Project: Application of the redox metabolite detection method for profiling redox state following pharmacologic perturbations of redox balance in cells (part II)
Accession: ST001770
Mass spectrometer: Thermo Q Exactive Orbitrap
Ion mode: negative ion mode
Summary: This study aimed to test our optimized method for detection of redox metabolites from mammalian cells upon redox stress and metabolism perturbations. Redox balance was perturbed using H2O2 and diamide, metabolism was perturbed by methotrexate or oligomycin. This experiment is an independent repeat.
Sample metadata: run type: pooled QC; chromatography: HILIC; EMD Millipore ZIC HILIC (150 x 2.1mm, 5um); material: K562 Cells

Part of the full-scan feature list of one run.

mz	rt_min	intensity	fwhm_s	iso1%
333.019	9.87	8.5e4	6	-
249.150	9.87	7.6e4	6	-
323.062	9.87	7.5e4	13	-
487.127	9.87	7.4e4	11	-
253.217	9.87	7.2e4	11	-
253.002	9.87	6.2e4	13	-
277.057	9.88	1.4e5	21	-
376.042	9.88	6.0e4	9	-
197.057	9.90	5.1e5	15	-
123.999	9.90	3.9e5	19	-
226.084	9.90	3.8e5	12	16
315.097	9.90	3.0e5	9	-
203.050	9.90	2.2e5	13	-
227.202	9.90	2.0e5	27	-
160.008	9.90	1.9e5	9	-
708.107	9.90	1.8e5	11	-
171.103	9.90	1.6e5	54	-
443.105	9.90	1.3e5	9	-
105.997	9.90	1.3e5	13	-
374.042	9.90	1.3e5	14	-
202.036	9.90	1.3e5	9	-
125.766	9.90	1.3e5	13	-
153.067	9.90	1.2e5	9	-
628.072	9.90	1.2e5	11	-
169.062	9.90	1.2e5	11	-
303.012	9.90	1.1e5	11	-
390.037	9.90	9.9e4	12	-
142.999	9.90	9.7e4	52	-
287.050	9.90	9.7e4	9	-
270.073	9.90	9.6e4	9	-
256.237	9.90	8.3e4	42	-
508.054	9.90	8.2e4	6	-
307.115	9.90	7.2e4	11	-
320.358	9.90	6.7e4	9	-
239.140	9.90	6.4e4	6	-
361.048	9.90	6.2e4	6	-
257.982	9.90	5.8e4	9	-
412.065	9.92	4.1e5	12	-
459.066	9.92	2.0e5	15	11
272.054	9.94	9.6e5	11	10
91.022	9.94	9.4e5	39	-
525.037	9.94	7.8e5	13	-
137.041	9.94	4.1e5	11	-
375.038	9.94	3.5e5	12	-
154.012	9.94	3.2e5	13	-
260.071	9.94	3.0e5	12	-
354.073	9.94	2.0e5	11	-
154.996	9.94	2.0e5	9	-
108.004	9.94	1.9e5	26	-
88.004	9.94	1.9e5	34	-
308.063	9.94	1.8e5	9	-
330.045	9.94	1.6e5	11	-
205.529	9.94	1.5e5	11	-
214.084	9.94	1.4e5	11	-
179.046	9.94	1.3e5	11	-
473.081	9.94	1.1e5	6	-
254.079	9.94	1.0e5	13	-
248.984	9.94	9.1e4	7	-
320.063	9.94	9.0e4	10	-
239.060	9.94	8.7e4	7	-
236.037	9.94	8.3e4	6	-
396.962	9.94	8.1e4	18	-
527.033	9.94	6.9e4	9	-
406.010	9.94	6.7e4	10	-
350.050	9.94	6.5e4	11	-
541.001	9.94	6.3e4	11	-
675.073	9.96	6.4e5	9	29
343.021	9.96	3.0e5	8	-
697.055	9.96	7.0e4	9	-
337.078	9.96	7.0e4	13	-
75.009	9.97	6.9e5	15	-
435.079	9.97	6.8e5	14	17
363.034	9.97	4.1e5	12	15
229.012	9.97	2.8e5	11	-
168.082	9.97	1.8e5	178	-
304.047	9.97	1.8e5	11	-
87.045	9.97	1.7e5	193	-
211.002	9.97	1.3e5	21	-
502.024	9.97	1.2e5	15	-
118.051	9.97	1.2e5	32	-
198.986	9.97	1.1e5	19	-
447.992	9.97	1.0e5	12	-
389.012	9.97	9.6e4	12	-
275.013	9.97	9.3e4	6	-
341.110	9.97	9.2e4	26	-
335.062	9.97	8.1e4	10	-
413.068	9.97	7.6e4	13	-
678.080	9.97	7.5e4	6	-
303.045	9.97	6.7e4	13	-
392.036	9.97	5.8e4	6	-
446.034	10.01	5.8e5	11	-
346.056	10.01	4.1e5	17	7
115.077	10.01	3.6e5	245	-
252.022	10.01	1.3e5	12	-
381.045	10.01	1.2e5	11	-
197.980	10.01	1.1e5	17	-
251.052	10.01	8.8e4	18	-
98.967	10.01	8.2e4	43	-
509.069	10.01	7.4e4	4	-
103.999	10.01	7.0e4	50	-
513.088	10.03	1.2e5	11	-
714.095	10.04	1.0e6	11	24
487.101	10.04	7.9e5	11	16
382.043	10.04	2.0e5	9	-
197.977	10.04	1.3e5	19	-
275.041	10.04	9.1e4	16	-
542.108	10.04	9.1e4	11	-
319.031	10.04	8.4e4	7	-
569.128	10.04	8.1e4	9	-
365.037	10.04	7.7e4	19	-
118.999	10.04	6.4e4	13	-
290.968	10.04	6.1e4	9	-
229.029	10.04	5.9e4	6	-
429.059	10.06	2.1e5	12	16
274.057	10.06	7.5e4	13	-
698.140	10.06	7.4e4	9	-
112.052	10.08	9.1e5	9	-
393.095	10.08	6.5e5	11	9
386.062	10.08	3.9e5	11	21
112.988	10.08	2.9e5	9	-
274.105	10.08	2.6e5	12	-
166.015	10.08	2.0e5	11	-
637.061	10.08	1.6e5	11	24
122.025	10.08	1.5e5	15	-
449.071	10.08	1.1e5	11	-
154.015	10.08	8.5e4	24	-
265.986	10.08	7.8e4	14	-
166.044	10.08	7.4e4	32	-
447.037	10.08	7.2e4	15	-
259.023	10.10	3.7e5	12	-
443.048	10.10	3.1e5	11	7
604.132	10.10	3.0e5	11	-
313.045	10.10	2.9e5	12	9
548.092	10.10	2.6e5	9	17
403.055	10.10	8.1e4	11	-
632.103	10.12	1.1e6	7	15
88.040	10.12	9.9e5	32	-
232.011	10.12	7.6e5	13	5
120.981	10.12	6.8e5	13	-
323.029	10.12	6.4e5	12	11
289.995	10.12	5.3e5	9	4
130.062	10.12	4.4e5	11	-
843.143	10.12	3.8e5	9	-
171.139	10.12	2.5e5	558	-
211.026	10.12	2.3e5	11	-
815.171	10.12	2.1e5	9	-
654.085	10.12	1.8e5	9	10
303.536	10.12	1.8e5	13	21
176.936	10.12	1.5e5	11	-
501.032	10.12	1.3e5	7	-
231.998	10.12	1.1e5	10	-
261.038	10.12	1.0e5	5	-
280.943	10.12	9.6e4	14	-
102.970	10.12	9.2e4	9	-
311.977	10.12	8.7e4	6	-
466.003	10.12	6.8e4	18	-
415.077	10.12	6.4e4	16	-
308.099	10.12	6.0e4	12	-
298.070	10.14	4.3e5	11	8
755.080	10.15	1.7e5	13	-
232.946	10.15	1.6e5	17	-
290.089	10.15	1.4e5	9	-
247.976	10.15	1.3e5	12	-
111.020	10.15	1.2e5	19	-
484.075	10.15	1.0e5	10	-
494.048	10.15	1.0e5	15	-
113.055	10.15	7.4e4	13	-
243.099	10.15	7.2e4	14	-
465.066	10.15	7.1e4	17	-
563.070	10.15	7.1e4	10	-
605.135	10.15	5.9e4	10	-
224.083	10.15	5.9e4	9	-
282.038	10.15	5.8e4	6	-
345.024	10.19	1.0e6	11	12
73.030	10.19	7.4e5	15	-
817.115	10.19	1.8e5	13	-
186.953	10.19	1.6e5	17	-
322.045	10.19	1.3e5	11	-
313.129	10.19	1.2e5	11	-
164.057	10.19	1.1e5	26	-
133.014	10.19	1.0e5	22	-
591.064	10.19	9.9e4	6	-
341.005	10.19	6.7e4	6	-
380.027	10.21	3.4e5	7	19
338.989	10.22	9.8e5	7	6
377.014	10.22	4.4e5	10	11
202.072	10.22	2.2e5	17	-
839.100	10.22	2.0e5	15	-
447.942	10.22	1.2e5	6	-
248.957	10.22	1.1e5	9	-
606.117	10.22	1.0e5	12	-
407.028	10.22	1.0e5	11	-
246.968	10.22	9.8e4	9	-
789.146	10.22	9.6e4	17	-
443.035	10.22	9.4e4	6	-
335.017	10.22	8.6e4	18	-
277.960	10.22	8.1e4	4	-
118.005	10.22	8.0e4	43	-
402.010	10.22	6.8e4	6	-
239.140	10.22	6.0e4	37	-
